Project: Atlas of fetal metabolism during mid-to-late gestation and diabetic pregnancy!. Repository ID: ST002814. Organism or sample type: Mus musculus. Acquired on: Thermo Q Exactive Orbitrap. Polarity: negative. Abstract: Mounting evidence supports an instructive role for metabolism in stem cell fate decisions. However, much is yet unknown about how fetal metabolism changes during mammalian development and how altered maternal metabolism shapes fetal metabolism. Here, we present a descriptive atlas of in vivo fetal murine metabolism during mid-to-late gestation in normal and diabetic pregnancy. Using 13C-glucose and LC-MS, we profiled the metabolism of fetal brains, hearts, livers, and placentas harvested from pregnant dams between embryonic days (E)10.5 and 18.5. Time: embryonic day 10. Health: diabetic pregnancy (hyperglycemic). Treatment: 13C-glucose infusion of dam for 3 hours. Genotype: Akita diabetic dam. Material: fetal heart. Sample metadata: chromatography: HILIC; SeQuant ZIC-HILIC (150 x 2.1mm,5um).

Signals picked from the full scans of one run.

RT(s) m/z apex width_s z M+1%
1087 206.9810 1.8e5 22 - -
1087 189.0087 1.5e5 19 - -
1087 184.9402 1.5e5 23 - -
1087 162.9028 1.5e5 22 - -
1087 294.9387 1.5e5 21 - -
1087 162.9451 1.4e5 21 - -
1087 134.9714 1.1e5 15 - -
1090 100.9868 4.7e5 52 - -
1090 334.9584 4.1e5 27 - -
1090 294.8427 4.0e5 30 - -
1090 162.9807 3.4e5 30 - -
1090 91.2421 3.4e5 39 - -
1090 122.9288 3.4e5 15 - -
1090 754.4126 3.2e5 23 - -
1090 822.7475 3.1e5 27 - -
1090 150.9607 2.9e5 52 - -
1090 551.3213 2.7e5 20 - -
1090 931.1864 2.5e5 20 - -
1090 482.8682 2.4e5 36 - -
1090 84.9890 2.3e5 49 - -
1090 388.8852 2.3e5 20 - -
1090 355.8994 2.2e5 26 - -
1090 602.3044 2.1e5 26 - -
1090 99.0046 2.0e5 39 - -
1090 184.9932 2.0e5 25 - -
1090 644.2950 1.8e5 17 - -
1090 595.8141 1.8e5 17 - -
1090 294.9292 1.7e5 18 - -
1090 140.9942 1.6e5 22 - -
1090 144.9931 1.4e5 39 - -
1090 162.9694 1.3e5 21 - -
1090 207.0275 1.3e5 45 - -
1093 780.7564 5.3e5 23 - -
1093 495.8385 4.8e5 27 - -
1093 315.4000 4.8e5 30 2 66
1093 228.9653 4.7e5 52 - -
1093 838.0530 4.6e5 23 - -
1093 465.8531 4.4e5 33 - -
1093 895.3633 4.4e5 20 - -
1093 296.9176 4.4e5 36 - -
1093 270.9776 4.3e5 39 - -
1093 123.0019 4.2e5 30 - -
1093 180.9591 4.2e5 36 - -
1093 229.0232 4.2e5 42 - -
1093 189.0065 4.1e5 23 - -
1093 164.9763 3.9e5 55 - -
1093 873.3745 3.7e5 23 - -
1093 811.7573 3.4e5 26 - -
1093 294.9533 3.1e5 39 - -
1093 188.9491 3.1e5 45 - -
1093 657.2851 3.1e5 20 - -
1093 334.9213 3.0e5 39 - -
1093 782.0724 3.0e5 21 - -
1093 376.8843 2.9e5 27 - -
1093 100.2169 2.8e5 36 - -
1093 732.4239 2.8e5 17 - -
1093 480.8501 2.7e5 33 - -
1093 710.2683 2.7e5 21 - -
1093 143.0056 2.6e5 39 - -
1093 323.9034 2.6e5 30 - -
1093 774.7444 2.2e5 14 - -
1093 211.9511 2.2e5 42 - -
1093 335.0571 2.1e5 33 - -
1093 505.8459 2.1e5 20 - -
1093 758.7775 2.1e5 23 - -
1093 440.7563 1.9e5 30 - -
1093 944.0162 1.8e5 34 - -
1093 269.9572 1.8e5 43 - -
1093 141.0207 1.7e5 39 - -
1093 810.0667 1.7e5 20 - -
1093 747.7850 1.7e5 23 - -
1093 199.9540 1.7e5 55 - -
1093 294.9711 1.7e5 36 - -
1093 246.8968 1.7e5 42 - -
1093 144.9547 1.5e5 33 - -
1093 376.9412 1.3e5 30 - -
1093 215.9490 1.3e5 39 - -
1095 376.9042 5.0e5 33 - -
1095 655.2863 4.8e5 30 2 81
1095 79.8632 4.6e5 20 - -
1095 716.7836 4.6e5 30 - -
1095 123.9998 4.4e5 45 - -
1095 420.8621 4.1e5 23 - -
1095 362.8895 4.0e5 36 - -
1095 416.8970 3.9e5 33 - -
1095 886.7216 3.8e5 27 - -
1095 162.9510 3.5e5 30 - -
1095 800.7667 3.5e5 20 - -
1095 103.4114 3.3e5 27 - -
1095 402.8820 3.3e5 33 - -
1095 898.2009 3.2e5 17 - -
1095 321.9131 3.2e5 36 - -
1095 162.9354 3.0e5 45 - -
1095 166.9482 3.0e5 40 - -
1095 125.9791 2.9e5 30 - -
1095 377.8998 2.8e5 14 - -
1095 188.9730 2.7e5 42 - -
1095 708.2681 2.7e5 23 - -
1095 760.0906 2.6e5 30 - -
1095 705.7934 2.6e5 15 - -
1095 610.8206 2.6e5 23 - -
1095 919.6942 2.6e5 23 - -
1095 122.9843 2.5e5 55 - -
1095 408.8811 2.5e5 30 - -
1095 853.7486 2.5e5 23 - -
1095 367.8033 2.3e5 30 - -
1095 76.1980 2.2e5 20 - -
1095 604.3038 2.1e5 23 - -
1095 339.3943 2.1e5 26 - -
1095 789.7344 2.0e5 14 - -
1095 694.8018 2.0e5 14 - -
1095 140.9577 2.0e5 49 - -
1095 652.8123 1.9e5 23 - -
1095 103.4099 1.8e5 27 - -
1095 380.8887 1.8e5 33 - -
1095 312.8517 1.8e5 33 - -
1095 752.7615 1.7e5 18 - -
1095 845.3868 1.7e5 17 3 150
1095 856.2229 1.6e5 18 - -
1095 100.9772 1.6e5 39 - -
1095 99.0410 1.4e5 49 - -
1095 72.7549 1.4e5 14 - -
1098 182.9983 5.3e5 27 - -
1098 568.8296 5.2e5 33 - -
1098 454.3496 4.8e5 26 2 58
1098 100.9804 4.6e5 30 - -
1098 792.2359 4.5e5 23 2 79
1098 400.9588 4.5e5 33 - -
1098 431.8661 4.5e5 33 - -
1098 555.8219 4.4e5 27 - -
1098 825.2223 4.2e5 23 - -
1098 109.9842 4.1e5 36 - -
1098 833.7393 4.0e5 23 - -
1098 683.7701 3.4e5 21 3 96
1098 347.8620 3.3e5 30 - -
1098 527.3266 3.3e5 26 2 66
1098 73.9762 3.1e5 27 - -
1098 767.7441 3.0e5 30 - -
1098 400.9010 2.7e5 33 - -
1098 746.7510 2.7e5 21 - -
1098 711.4308 2.6e5 11 - -
1098 261.9165 2.6e5 36 - -
1098 440.8265 2.5e5 30 - -
1098 972.6758 2.5e5 20 - -
1098 143.0308 2.5e5 46 - -
1098 91.6359 2.4e5 36 - -
1098 761.2498 2.4e5 17 - -
1098 719.0915 2.4e5 21 - -
1098 188.9231 2.3e5 39 - -
1098 743.2538 2.1e5 27 - -
1098 168.9713 2.0e5 45 - -
1098 163.9924 2.0e5 46 - -
1098 739.4237 1.9e5 33 - -
1098 100.9704 1.7e5 62 - -
1098 149.9768 1.7e5 49 - -
1098 100.9977 1.7e5 65 - -
1098 70.3109 1.7e5 20 - -
1098 248.9705 1.7e5 12 - -
1098 347.9586 1.7e5 18 - -
1098 248.9953 1.6e5 46 - -
1098 264.9068 1.2e5 50 - -
1098 86.9713 1.1e5 21 - -
1098 87.9718 1.1e5 11 - -
1101 208.9526 5.3e5 42 - -
1101 161.9743 4.9e5 23 - -
1101 860.0429 4.5e5 23 - -
1101 164.9626 4.4e5 45 - -
1101 122.9619 4.0e5 18 - -
1101 334.9653 3.6e5 33 - -
1101 878.2044 3.5e5 26 2 59
1101 379.8873 3.4e5 33 - -
1101 724.7691 3.4e5 27 - -
1101 162.9518 3.4e5 33 - -
1101 473.8568 3.2e5 23 - -
1101 143.9897 3.0e5 39 - -
1101 228.8812 2.9e5 15 - -
1101 817.3932 2.8e5 30 - -
1101 648.1142 2.7e5 30 - -
1101 704.1030 2.7e5 17 - -
1101 122.9467 2.6e5 33 - -
1101 845.2203 2.5e5 27 2 101
1101 73.7256 2.4e5 39 - -
1101 468.8529 2.3e5 36 - -
1101 83.7238 2.1e5 42 - -
1101 100.9885 2.1e5 42 - -
1101 939.6973 2.0e5 23 - -
1101 294.8325 1.9e5 23 - -
1101 214.9648 1.8e5 17 - -
1101 241.9202 1.5e5 21 - -
1101 400.9732 1.5e5 21 - -
1101 162.9295 1.1e5 27 - -
1104 202.9510 4.7e5 42 - -
1104 163.9617 4.5e5 52 - -
1104 228.8385 4.2e5 15 - -
1104 663.8026 3.1e5 30 - -
1104 122.9718 2.9e5 49 - -
1104 205.0053 2.0e5 42 - -
1104 165.0128 1.7e5 52 - -
1104 334.9773 1.1e5 18 - -
1107 100.9956 5.0e5 45 - -
1107 294.9604 4.5e5 36 - -
1107 162.9823 3.0e5 30 - -
1107 166.9798 2.6e5 52 - -
1107 101.0110 2.4e5 55 - -
1107 183.0234 2.2e5 52 - -
1107 832.7075 2.0e5 12 - -
1107 227.9465 1.9e5 36 - -
1107 206.9827 1.8e5 30 - -
1107 140.9951 1.7e5 46 - -
1107 173.9628 1.6e5 33 - -
1110 188.9306 5.1e5 16 - -
1110 640.7751 3.6e5 13 - -
1110 693.7569 3.6e5 13 - -
1110 726.7448 3.2e5 19 - -
1110 184.9947 1.6e5 42 - -
1113 461.8348 4.5e5 19 - -
1113 356.3726 4.0e5 16 - -
1113 100.9804 3.3e5 35 - -
1113 409.3542 3.1e5 16 - -
1113 662.7710 2.5e5 16 - -
1113 339.8972 2.3e5 19 - -
1113 609.7891 1.9e5 13 - -
1113 392.8788 1.8e5 19 - -
1113 924.6755 1.6e5 13 - -
1113 842.6955 1.4e5 13 - -
1117 302.8891 4.7e5 26 - -
1117 668.7598 3.7e5 19 - -
1117 384.8920 3.6e5 29 - -
1117 606.7855 2.8e5 19 - -
1117 376.3686 2.5e5 16 - -
1117 424.8849 2.0e5 25 - -
1117 286.9153 1.9e5 29 - -
1117 681.7484 1.8e5 13 - -
1117 575.7850 1.8e5 13 - -
1117 490.8550 1.3e5 16 - -
1117 670.7573 1.2e5 13 - -
1117 481.8269 1.1e5 13 - -
1117 502.8205 1.1e5 22 - -
1117 158.9424 9.6e4 32 - -
1120 856.6690 4.5e5 19 - -
1120 750.7049 4.3e5 22 - -
1120 318.9207 4.2e5 32 - -
1120 962.6325 2.7e5 19 - -
1120 469.8209 2.1e5 16 - -
1120 399.8611 2.0e5 22 - -
1120 309.8919 2.0e5 32 - -
1120 204.9008 1.8e5 10 - -
1120 465.8325 1.8e5 22 - -
1120 636.7541 1.7e5 13 - -
1120 603.7674 1.4e5 16 - -
1120 166.9300 1.2e5 29 - -
1120 415.8554 1.2e5 19 - -
1120 583.7721 1.2e5 26 - -
1120 296.9390 9.2e4 22 - -
1123 278.9277 4.2e5 55 - -
1123 269.8997 2.9e5 29 - -
1123 684.7332 2.0e5 16 - -
1123 204.9453 1.8e5 26 - -
1123 100.9573 1.7e5 32 - -
1123 122.9299 1.7e5 22 - -
1123 200.9556 1.5e5 51 - -
1123 477.8086 1.5e5 16 - -
1123 364.3598 1.3e5 19 - -
1123 284.8971 1.1e5 26 - -
1123 189.9309 9.7e4 26 - -
1123 342.8812 8.0e4 16 - -
1123 396.8557 6.9e4 16 - -
1123 768.6772 6.8e4 16 - -
1123 295.8957 6.5e4 23 - -
1126 371.8447 5.2e5 22 - -
1126 660.7150 3.2e5 19 - -
1126 766.6791 2.6e5 22 - -
1126 872.6432 2.4e5 22 - -
1126 391.8406 2.4e5 19 - -
1126 622.7589 2.2e5 22 - -
1126 540.7750 2.2e5 22 - -
1126 204.8815 1.8e5 19 - -
1126 379.8317 1.5e5 23 - -
1126 485.7951 1.4e5 16 - -
1126 350.8923 1.4e5 26 - -
1126 203.9277 1.4e5 29 - -
1126 978.6060 1.3e5 16 - -
1126 415.8352 1.2e5 19 - -
1126 518.7934 1.2e5 19 - -
1126 481.8061 1.2e5 26 - -
1126 662.7140 9.1e4 19 - -
1126 220.9432 8.7e4 23 - -
1126 425.3281 8.4e4 13 - -
1126 591.7591 7.7e4 19 - -
1126 326.9073 7.2e4 26 - -
1126 600.7773 7.1e4 16 - -
1126 374.8740 7.1e4 26 - -
1126 325.8659 6.1e4 23 - -
1129 161.9557 5.2e5 32 - -
1129 488.7795 5.2e5 23 - -
1129 532.7691 4.5e5 23 - -
1129 266.9124 4.4e5 32 - -
1129 594.7434 2.9e5 23 - -
1129 269.8789 2.9e5 26 - -
1129 384.8138 2.6e5 23 - -
1129 309.8709 2.5e5 26 - -
1129 472.8305 2.3e5 26 - -
1129 474.8036 2.3e5 26 - -
1129 375.8426 2.3e5 26 - -
1129 450.7853 2.2e5 26 - -
1129 238.8962 2.0e5 26 - -
1129 115.9738 1.8e5 32 - -
1129 570.7249 1.8e5 19 - -
1129 181.9456 1.8e5 29 - -
1129 158.9484 1.7e5 32 - -
1129 556.7487 1.5e5 19 - -
1129 278.8503 1.5e5 23 - -
1129 163.9350 1.4e5 26 - -
1129 116.9438 1.1e5 32 - -
1129 494.8135 1.1e5 19 - -
1129 490.7779 1.1e5 19 - -
1129 244.9451 1.1e5 29 - -
1129 700.7067 1.1e5 19 - -
1129 412.8300 1.0e5 23 - -
1129 180.9306 9.7e4 26 - -
1129 510.7868 9.3e4 16 - -
1129 399.8276 8.9e4 23 - -
1129 994.5799 8.0e4 29 - -
1129 360.8343 7.8e4 16 - -
1129 337.8867 6.5e4 22 - -
1129 652.7279 6.3e4 26 - -
1129 202.9443 4.7e4 26 - -
1133 282.8862 4.9e5 29 - -
1133 320.8418 4.5e5 32 - -
1133 426.8055 2.9e5 23 - -
1133 216.9143 2.7e5 29 - -
1133 404.8238 2.7e5 23 - -
1133 344.8603 2.7e5 26 - -
1133 244.9298 2.5e5 32 - -
1133 464.7610 2.4e5 23 - -
1133 74.9662 2.4e5 46 - -
1133 202.9384 2.3e5 35 - -
1133 782.6524 1.5e5 19 - -
1133 638.7329 1.5e5 23 - -
1133 548.7429 1.3e5 23 - -
1133 182.9556 1.3e5 23 - -
1133 676.6889 1.2e5 16 - -
1133 390.8479 1.1e5 19 - -
1133 440.8002 1.1e5 23 - -
1133 138.9343 1.0e5 36 - -
1133 488.8054 1.0e5 23 - -
1133 116.9621 8.9e4 19 - -
1133 97.9821 8.9e4 32 - -
1133 166.9349 8.5e4 26 - -
1133 172.9244 8.4e4 36 - -
1133 182.9381 7.3e4 19 - -
1133 285.8736 7.2e4 23 - -
1133 466.7592 7.2e4 26 - -
1133 284.8843 7.1e4 26 - -
1133 441.7995 6.5e4 23 - -
1133 159.9637 6.5e4 13 - -
1133 428.8033 6.4e4 16 - -
1133 572.7232 5.3e4 16 - -
1133 716.6815 4.6e4 26 - -
1133 118.9499 4.4e4 36 - -
1136 236.8597 5.3e5 29 - -
1136 200.9018 2.5e5 36 - -
1136 106.9921 2.5e5 35 - -
1136 344.8214 2.4e5 23 - -
1136 125.0026 1.7e5 32 - -
1136 156.9118 1.6e5 29 - -
1136 366.8662 1.4e5 23 - -
1136 504.7535 1.2e5 19 - -
1136 203.9067 1.1e5 26 - -
1136 298.8601 9.0e4 26 - -
1136 322.8397 8.7e4 29 - -
1136 442.7794 7.1e4 19 - -
1136 654.7069 6.6e4 16 - -
1136 285.8527 6.5e4 16 - -
1136 190.9745 6.0e4 19 - -
1136 98.9468 6.0e4 19 - -
1139 238.8579 1.2e5 26 - -
1139 141.9719 8.4e4 39 - -
1139 201.9437 8.0e4 32 - -
1145 134.9838 9.0e4 53 - -
1145 156.9415 7.0e4 46 - -
1145 100.9982 5.8e4 13 - -
1145 160.9631 3.5e4 34 - -
1149 116.9624 5.6e4 38 - -
1149 116.9451 4.0e4 45 - -
1149 184.9875 3.2e4 55 - -
1149 134.9238 1.9e4 67 - -
1155 184.9508 3.0e4 28 - -
1155 615.7198 2.7e4 14 - -
1155 116.9651 2.0e4 21 - -
1155 710.6947 1.8e4 25 - -
1159 116.9267 3.3e4 24 - -
1159 501.7694 3.2e4 24 - -
1159 920.5641 2.6e4 27 - -
1159 387.8185 2.5e4 21 - -
1159 776.6429 2.1e4 25 - -
1159 612.7144 1.5e4 28 - -
1162 814.6004 3.8e4 25 - -
1162 101.9791 3.0e4 28 - -
1162 936.5389 2.4e4 18 - -
